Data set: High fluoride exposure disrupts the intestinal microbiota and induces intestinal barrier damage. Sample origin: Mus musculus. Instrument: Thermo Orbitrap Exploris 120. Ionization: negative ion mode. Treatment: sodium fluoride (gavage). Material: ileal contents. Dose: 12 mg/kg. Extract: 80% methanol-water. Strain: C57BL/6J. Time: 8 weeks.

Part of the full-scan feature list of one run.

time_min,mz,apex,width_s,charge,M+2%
0.61,555.1648,5.9e5,1,-,-
0.61,113.0354,5.2e5,2,-,-
0.61,127.0510,3.6e5,1,-,-
0.61,501.1925,2.6e6,1,-,-
0.61,79.0250,2.4e6,1,-,-
0.61,314.0965,2.4e6,1,-,-
0.61,313.1245,2.4e6,1,-,-
0.61,293.0415,2.0e6,1,-,-
0.61,834.2481,2.0e6,1,-,-
0.61,617.1536,1.9e6,2,1,-
0.61,534.2030,1.8e6,1,-,-
0.61,334.1248,1.6e6,1,-,-
0.61,301.0651,1.6e6,1,-,-
0.61,74.0246,1.6e6,1,-,-
0.61,547.1982,1.2e6,1,-,-
0.61,279.0261,1.1e6,1,-,-
0.61,119.0347,1.1e6,3,-,-
0.61,608.2028,9.7e5,1,-,-
0.61,389.1294,9.4e5,1,-,-
0.61,113.0241,7.6e5,4,-,-
0.61,510.1928,6.3e5,1,-,-
0.61,79.1365,6.2e5,1,-,-
0.61,415.1423,5.9e5,2,-,-
0.61,211.0821,5.4e5,1,-,-
0.61,973.3303,5.2e5,1,-,-
0.61,343.1233,4.9e5,1,-,-
0.61,717.2161,4.9e5,1,-,-
0.61,337.0622,4.4e5,1,-,-
0.62,306.0855,3.0e6,1,-,-
0.62,649.2295,2.8e6,2,-,-
0.62,769.1769,2.7e6,1,-,-
0.62,562.1969,2.7e6,1,-,-
0.62,304.0700,2.4e6,2,-,-
0.62,622.2189,2.1e6,2,-,-
0.62,328.1240,2.1e6,1,-,-
0.62,315.0803,2.0e6,1,-,-
0.62,474.1460,1.8e6,2,1,-
0.62,164.0383,1.5e6,2,-,-
0.62,344.1009,1.3e6,1,-,-
0.62,548.1815,1.3e6,2,-,-
0.62,503.1601,1.3e6,4,-,-
0.62,249.0215,1.2e6,2,-,-
0.62,635.2141,1.2e6,2,-,-
0.62,203.0200,1.1e6,1,-,-
0.62,346.1164,1.1e6,1,-,-
0.62,271.0032,1.1e6,2,-,-
0.62,771.1745,9.6e5,1,-,-
0.62,205.0825,6.7e5,2,-,-
0.62,143.0346,6.5e5,3,-,-
0.62,355.1233,6.5e5,2,-,-
0.62,672.1952,6.4e5,1,-,-
0.62,915.2422,6.3e5,2,-,-
0.62,830.2583,6.1e5,1,-,-
0.62,174.0879,6.0e5,2,-,-
0.62,175.0721,5.6e5,3,-,-
0.62,71.0137,5.6e5,2,-,-
0.62,312.0932,5.4e5,1,-,-
0.62,314.1086,5.1e5,1,-,-
0.62,274.1403,5.1e5,3,-,-
0.62,171.0408,4.7e5,3,-,-
0.62,307.1141,4.3e5,3,-,-
0.62,696.1608,3.9e5,1,-,-
0.62,202.0828,3.9e5,2,-,-
0.62,204.0040,2.6e6,2,-,-
0.62,326.1086,2.5e6,2,-,-
0.62,607.1247,1.9e6,1,1,26
0.62,848.1863,1.9e6,1,1,40
0.62,181.9656,1.5e6,2,-,-
0.62,128.0350,1.1e6,2,-,-
0.62,206.0012,1.0e6,2,-,-
0.62,189.9885,7.6e5,1,-,-
0.62,870.2248,7.5e5,1,-,-
0.62,317.0539,7.3e5,4,-,-
0.62,929.3037,7.0e5,2,-,-
0.62,102.9565,6.5e5,1,-,-
0.62,279.0660,6.2e5,2,-,-
0.62,258.0378,5.8e5,4,-,-
0.62,263.0832,5.8e5,1,-,-
0.62,183.9627,5.2e5,1,-,-
0.62,87.8039,4.9e5,2,-,-
0.62,642.1908,4.5e5,1,-,-
0.62,293.0982,4.0e5,2,-,-
0.63,275.0533,2.1e6,3,-,-
0.63,840.2661,2.1e6,2,1,80
0.63,553.1529,2.1e6,3,-,-
0.63,686.1335,1.8e6,3,-,-
0.63,277.0687,1.2e6,2,-,-
0.63,247.0584,9.9e5,3,-,-
0.63,688.1310,8.1e5,1,-,-
0.63,753.1898,7.3e5,2,-,-
0.63,875.3015,6.9e5,1,-,-
0.63,209.0805,6.8e5,3,-,-
0.63,319.1140,6.6e5,6,-,-
0.63,219.0982,6.4e5,2,-,-
0.63,250.0927,6.2e5,3,-,-
0.63,708.1713,6.2e5,2,-,-
0.63,509.0798,6.1e5,3,-,-
0.63,102.0558,4.5e5,3,-,-
0.63,769.2491,4.1e5,2,-,-
0.63,516.1610,4.0e5,2,-,-
0.63,511.0772,4.0e5,2,-,-
0.63,379.1000,3.0e6,3,1,38
0.63,305.0638,2.3e6,3,1,33
0.63,189.0345,1.1e6,3,-,-
0.63,449.0585,8.7e5,2,-,-
0.63,78.1325,8.6e5,3,-,-
0.63,78.0221,8.3e5,3,-,-
0.63,435.0435,8.0e5,3,-,-
0.63,253.0493,7.8e5,5,-,-
0.63,555.1507,7.3e5,1,-,-
0.63,280.1033,6.5e5,5,-,-
0.63,277.0505,6.4e5,3,-,-
0.63,174.0454,6.1e5,4,-,-
0.63,818.2688,5.3e5,2,-,-
0.63,611.2020,4.8e5,1,-,-
0.63,320.0648,4.7e5,1,-,-
0.63,77.9093,4.7e5,3,-,-
0.63,773.2083,4.5e5,2,-,-
0.63,733.2155,4.1e5,2,-,-
0.63,245.0427,3.1e6,3,-,-
0.63,187.0375,2.9e6,2,-,-
0.63,895.2685,1.7e6,3,1,38
0.63,357.1029,1.7e6,4,-,-
0.63,955.2894,1.2e6,3,1,47
0.63,767.2522,8.1e5,2,-,-
0.63,537.1660,7.6e5,3,-,-
0.63,861.2714,7.4e5,3,-,-
0.63,257.0540,7.3e5,2,-,-
0.63,416.1399,5.2e5,3,-,-
0.63,355.0872,4.8e5,3,-,-
0.63,658.1836,4.4e5,3,-,-
0.63,333.0583,4.3e5,4,-,-
0.63,375.1137,4.2e5,4,-,-
0.63,202.9682,4.0e5,6,-,-
0.63,655.0535,3.9e5,3,-,-
0.63,939.2090,3.5e5,1,-,-
0.64,349.0896,2.8e6,3,-,-
0.64,237.0608,1.8e6,3,-,-
0.64,130.0619,1.5e6,3,-,-
0.64,656.2159,1.2e6,2,-,-
0.64,623.2022,5.3e5,2,-,-
0.64,197.0662,5.2e5,3,-,-
0.64,521.1716,5.0e5,2,-,-
0.64,616.1212,4.3e5,4,-,-
0.64,134.7846,3.5e5,3,-,-
0.64,881.2526,2.4e6,3,1,51
0.64,832.2594,2.3e6,3,1,-
0.64,124.9911,1.6e6,5,-,-
0.64,728.1649,1.6e6,2,-,-
0.64,88.9878,1.1e6,4,-,-
0.64,600.0964,1.1e6,4,-,-
0.64,327.0927,1.0e6,3,-,-
0.64,247.0400,1.0e6,2,-,-
0.64,88.0402,9.4e5,4,-,-
0.64,713.2494,9.4e5,3,-,-
0.64,542.0840,9.2e5,3,-,-
0.64,669.2079,7.4e5,4,-,-
0.64,201.0168,7.0e5,4,-,-
0.64,730.1613,6.8e5,3,-,-
0.64,609.1869,6.4e5,2,-,-
0.64,778.2715,6.3e5,3,-,-
0.64,392.0868,6.0e5,2,-,-
0.64,537.1221,5.5e5,3,-,-
0.64,253.0564,5.5e5,4,-,-
0.64,759.2422,5.5e5,2,-,-
0.64,952.2808,5.1e5,3,-,-
0.64,418.1112,5.1e5,2,-,-
0.64,829.1513,5.0e5,3,-,-
0.64,715.2462,4.0e5,4,-,-
0.65,771.2398,3.1e6,3,-,-
0.65,308.0980,2.4e6,4,1,-
0.65,598.0988,1.7e6,4,-,-
0.65,166.0385,1.0e6,2,-,-
0.65,868.1894,1.0e6,4,-,-
0.65,200.9675,9.7e5,7,-,-
0.65,351.0866,9.4e5,3,-,-
0.65,697.2036,8.6e5,3,-,-
0.65,618.1875,8.5e5,3,-,-
0.65,692.1847,7.1e5,2,-,-
0.65,297.0822,6.0e5,3,-,-
0.65,78.2379,5.9e5,2,-,-
0.65,449.1496,5.4e5,2,-,-
0.65,344.0746,5.2e5,3,-,-
0.65,378.1045,4.7e5,2,-,-
0.65,218.0260,4.6e5,3,-,-
0.65,507.1546,4.2e5,1,-,-
0.65,132.0411,3.9e5,2,-,-
0.65,135.0296,2.2e6,2,-,-
0.65,193.0130,1.4e6,2,-,-
0.65,136.0071,9.0e5,7,-,-
0.65,175.0469,7.6e5,3,-,-
0.65,264.0719,7.4e5,3,-,-
0.65,136.8626,5.9e5,5,-,-
0.65,158.8464,5.4e5,5,-,-
0.65,80.9166,5.2e5,7,-,-
0.65,556.0997,4.7e5,3,-,-
0.65,212.0228,4.6e5,4,-,-
0.66,187.0189,1.6e6,3,-,-
0.66,293.0805,1.5e6,2,-,-
0.66,196.0723,9.9e5,2,-,-
